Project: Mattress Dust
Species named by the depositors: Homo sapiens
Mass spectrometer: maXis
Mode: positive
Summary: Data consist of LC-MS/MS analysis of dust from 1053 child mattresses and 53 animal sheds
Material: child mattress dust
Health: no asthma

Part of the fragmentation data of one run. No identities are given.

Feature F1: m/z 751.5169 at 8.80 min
strong (>30%): 751.516
weak (<5%): 749.495

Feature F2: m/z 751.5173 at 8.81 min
strong (>30%): 751.516
weak (<5%): 749.489 748.487

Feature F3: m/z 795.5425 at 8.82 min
strong (>30%): 795.542
weak (<5%): 133.083

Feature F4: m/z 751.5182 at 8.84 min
strong (>30%): 751.518
weak (<5%): 748.485 155.070

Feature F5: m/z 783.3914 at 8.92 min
strong (>30%): 783.391
medium (5-30%): 781.380 682.452 185.079 184.073

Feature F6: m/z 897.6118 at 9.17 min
strong (>30%): 897.608

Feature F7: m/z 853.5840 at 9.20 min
strong (>30%): 853.584

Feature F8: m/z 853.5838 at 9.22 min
strong (>30%): 853.585
weak (<5%): 177.113

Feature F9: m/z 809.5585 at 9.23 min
strong (>30%): 809.558
weak (<5%): 483.193

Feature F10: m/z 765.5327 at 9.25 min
strong (>30%): 765.533
weak (<5%): 177.114

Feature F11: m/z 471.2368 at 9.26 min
strong (>30%): 471.235
medium (5-30%): 142.939
weak (<5%): 391.278

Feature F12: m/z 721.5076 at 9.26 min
strong (>30%): 721.508
weak (<5%): 465.210

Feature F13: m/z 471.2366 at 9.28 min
strong (>30%): 471.236
medium (5-30%): 142.940
weak (<5%): 391.277

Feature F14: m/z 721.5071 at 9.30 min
strong (>30%): 721.506
weak (<5%): 177.111

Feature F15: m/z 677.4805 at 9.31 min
strong (>30%): 677.479

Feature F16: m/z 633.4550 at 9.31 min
strong (>30%): 633.453
weak (<5%): 633.913

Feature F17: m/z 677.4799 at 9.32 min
strong (>30%): 677.479
weak (<5%): 677.631

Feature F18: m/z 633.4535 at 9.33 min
strong (>30%): 633.453

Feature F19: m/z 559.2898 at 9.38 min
strong (>30%): 559.289
medium (5-30%): 439.340
weak (<5%): 515.257 480.334 479.331 455.338 441.341 440.342 391.285 142.938

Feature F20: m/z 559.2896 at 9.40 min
strong (>30%): 559.289
medium (5-30%): 439.339
weak (<5%): 501.382 480.336 479.331 455.334 440.343 435.310 391.277 312.289 239.087 142.939

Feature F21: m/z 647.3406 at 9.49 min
strong (>30%): 647.339
weak (<5%): 567.384 528.386 527.386 133.087

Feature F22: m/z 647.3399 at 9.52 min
strong (>30%): 647.339
medium (5-30%): 527.389
weak (<5%): 567.382 528.396 367.190

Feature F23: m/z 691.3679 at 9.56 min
strong (>30%): 691.366
weak (<5%): 688.468 589.433 572.425 571.413

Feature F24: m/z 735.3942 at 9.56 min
strong (>30%): 735.392
weak (<5%): 635.459 634.451 615.440 379.281

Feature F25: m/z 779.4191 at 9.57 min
strong (>30%): 779.420
medium (5-30%): 369.300 184.073
weak (<5%): 678.485 677.482 659.473

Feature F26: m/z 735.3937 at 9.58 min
strong (>30%): 735.393
medium (5-30%): 436.337 325.272
weak (<5%): 635.458 369.299

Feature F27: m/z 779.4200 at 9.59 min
strong (>30%): 779.420 369.298
medium (5-30%): 370.303 184.073
weak (<5%): 679.492 678.472 659.474

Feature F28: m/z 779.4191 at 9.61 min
strong (>30%): 779.419
medium (5-30%): 369.296 184.072
weak (<5%): 177.109

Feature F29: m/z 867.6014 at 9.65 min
strong (>30%): 867.600
weak (<5%): 133.086

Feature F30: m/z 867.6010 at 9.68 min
strong (>30%): 867.601

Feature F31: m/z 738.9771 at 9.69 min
strong (>30%): 738.975 736.525 735.520
medium (5-30%): 377.213 210.118 177.114 166.090 144.078 133.089

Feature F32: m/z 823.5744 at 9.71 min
strong (>30%): 823.574
weak (<5%): 821.526

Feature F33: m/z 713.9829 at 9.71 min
strong (>30%): 377.213 333.186 311.294 221.140 188.104 177.110 166.092 144.078 133.086 117.092
medium (5-30%): 421.243 134.089

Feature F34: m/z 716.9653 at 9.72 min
strong (>30%): 716.962
medium (5-30%): 311.292 166.092 144.078 133.089
weak (<5%): 188.106 177.112

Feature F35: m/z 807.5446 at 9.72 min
strong (>30%): 807.543
medium (5-30%): 284.269 283.266

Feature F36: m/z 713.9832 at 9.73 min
strong (>30%): 421.242 377.216 283.263 188.104 177.112 166.093 157.084 144.077 133.086

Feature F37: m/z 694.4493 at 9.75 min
strong (>30%): 694.446 692.501 691.494
medium (5-30%): 177.113 166.088 144.077 133.085
weak (<5%): 377.213 333.193

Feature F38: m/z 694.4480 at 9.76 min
strong (>30%): 694.446 692.500 691.495
medium (5-30%): 283.262 177.112
weak (<5%): 421.236 377.215 232.131 210.116 166.088 144.077 133.087

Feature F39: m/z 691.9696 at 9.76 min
strong (>30%): 333.189 331.177 254.140 188.101 177.113 166.090 144.077 133.086
medium (5-30%): 421.242 221.139

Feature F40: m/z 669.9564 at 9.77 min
strong (>30%): 188.106 177.112 166.091 144.078 133.086
medium (5-30%): 657.352 421.238 377.213 375.206 333.194 311.293 284.264 221.139 102.068

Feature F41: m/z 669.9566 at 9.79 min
strong (>30%): 283.263 221.141 177.112 144.076 133.086
medium (5-30%): 421.242 377.213 333.191 311.291 284.266 210.119 188.105 166.091

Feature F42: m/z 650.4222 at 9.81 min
strong (>30%): 650.420 648.473 647.470
medium (5-30%): 283.264 177.113 144.076
weak (<5%): 421.245 377.212 333.190 289.160 188.102 166.090 133.087

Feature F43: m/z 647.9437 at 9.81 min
strong (>30%): 646.422 645.417 377.216 333.193 221.138 210.117 177.112 166.090 144.077 133.087
medium (5-30%): 569.302 463.252 419.227 188.103 175.098 124.079

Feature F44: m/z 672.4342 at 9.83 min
strong (>30%): 283.264
medium (5-30%): 672.432 285.268 284.267 177.113 144.080 133.086

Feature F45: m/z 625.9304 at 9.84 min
strong (>30%): 283.263 177.112 133.085
medium (5-30%): 613.337 427.309 421.248 375.196 333.185 313.316 284.267 210.116 188.105 178.116 175.098 166.091 144.076

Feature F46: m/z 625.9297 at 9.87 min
strong (>30%): 283.263
medium (5-30%): 421.242 333.185 285.267 284.266 177.112 166.090 144.077 133.086

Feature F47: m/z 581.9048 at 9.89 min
strong (>30%): 283.264 177.113 133.087
medium (5-30%): 421.244 377.208 334.194 284.261 188.103 166.092 155.101 144.076

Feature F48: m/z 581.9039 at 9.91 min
strong (>30%): 283.263 221.137 188.103 177.112 144.077 133.088
medium (5-30%): 457.321 421.242 377.219 284.267 166.091

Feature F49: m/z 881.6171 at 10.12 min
strong (>30%): 881.616
weak (<5%): 177.111

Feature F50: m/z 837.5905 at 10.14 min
strong (>30%): 837.591
medium (5-30%): 837.460

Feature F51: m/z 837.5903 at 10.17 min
strong (>30%): 837.589
weak (<5%): 133.091

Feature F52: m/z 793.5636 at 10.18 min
strong (>30%): 793.564
weak (<5%): 184.072 177.087

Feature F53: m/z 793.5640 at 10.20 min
strong (>30%): 793.564
weak (<5%): 791.547

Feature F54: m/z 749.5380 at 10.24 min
strong (>30%): 749.539
weak (<5%): 408.337 184.073

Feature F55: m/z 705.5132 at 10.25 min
strong (>30%): 705.513
weak (<5%): 309.277 184.070

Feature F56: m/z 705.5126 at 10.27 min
strong (>30%): 705.511
medium (5-30%): 705.379

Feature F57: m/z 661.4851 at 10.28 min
strong (>30%): 661.487
medium (5-30%): 661.355

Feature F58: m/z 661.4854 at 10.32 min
strong (>30%): 661.485
weak (<5%): 659.464

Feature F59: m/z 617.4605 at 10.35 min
strong (>30%): 617.460
weak (<5%): 133.092

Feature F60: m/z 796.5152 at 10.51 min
strong (>30%): 796.516
medium (5-30%): 377.217 283.266 188.106 177.112 144.076
weak (<5%): 397.336

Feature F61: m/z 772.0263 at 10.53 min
strong (>30%): 377.217 333.193 221.138 210.116 177.113 166.092 144.076 133.086
medium (5-30%): 199.095

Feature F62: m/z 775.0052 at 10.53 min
strong (>30%): 775.004
medium (5-30%): 177.114 166.090 144.077 133.087
weak (<5%): 772.517 772.029 421.249 221.143 188.104 184.074 134.089

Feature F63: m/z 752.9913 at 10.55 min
strong (>30%): 752.991
medium (5-30%): 377.219 210.114 177.113 166.091 144.078 133.086
weak (<5%): 750.498 419.227

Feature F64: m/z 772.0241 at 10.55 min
strong (>30%): 772.022 377.214 221.139 210.117 188.104 177.112 166.090 144.077 133.085

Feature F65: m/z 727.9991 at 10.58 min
strong (>30%): 421.241 377.211 265.165 210.116 188.103 177.112 166.091 144.077 133.086
medium (5-30%): 701.395 333.184 276.163 175.096 102.067

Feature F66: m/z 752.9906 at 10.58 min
strong (>30%): 752.990
medium (5-30%): 188.105 177.112 166.090 133.087
weak (<5%): 421.243 377.217 333.187 221.141 184.079 144.076

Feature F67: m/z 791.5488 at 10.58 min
strong (>30%): 791.549
medium (5-30%): 311.293
weak (<5%): 789.531 708.456 312.300 184.075

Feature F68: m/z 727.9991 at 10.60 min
strong (>30%): 727.998 385.369 377.213 333.189 311.295 221.139 188.103 177.113 166.090 144.077 133.086
medium (5-30%): 485.347 421.239 341.343 210.114

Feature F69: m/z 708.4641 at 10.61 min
strong (>30%): 708.460
medium (5-30%): 177.112 144.077 133.087
weak (<5%): 701.392 289.162 210.116 188.104 166.092

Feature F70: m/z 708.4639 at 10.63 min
strong (>30%): 708.462
medium (5-30%): 144.078
weak (<5%): 706.488 705.510 421.244 378.218 377.216 289.170 243.121 210.117 188.103 177.112 166.090 133.086

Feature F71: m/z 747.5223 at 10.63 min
strong (>30%): 747.523
medium (5-30%): 311.295
weak (<5%): 708.460 312.296 184.076

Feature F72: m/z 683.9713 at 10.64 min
strong (>30%): 377.211 311.295 221.142 188.105 177.111 144.078 133.086
medium (5-30%): 421.236 333.185 283.262 232.126 210.118 166.089 131.071

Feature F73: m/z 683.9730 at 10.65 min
strong (>30%): 377.212 312.299 311.295 221.139 210.119 188.103 177.112 166.091 144.077 133.086
medium (5-30%): 657.363 485.350 471.327 455.333 421.239 336.254 333.190 117.091

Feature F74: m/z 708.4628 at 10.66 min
strong (>30%): 708.464
medium (5-30%): 705.500 377.213 177.111 166.094 144.077
weak (<5%): 706.499 704.499 310.283 309.278 221.141 133.086
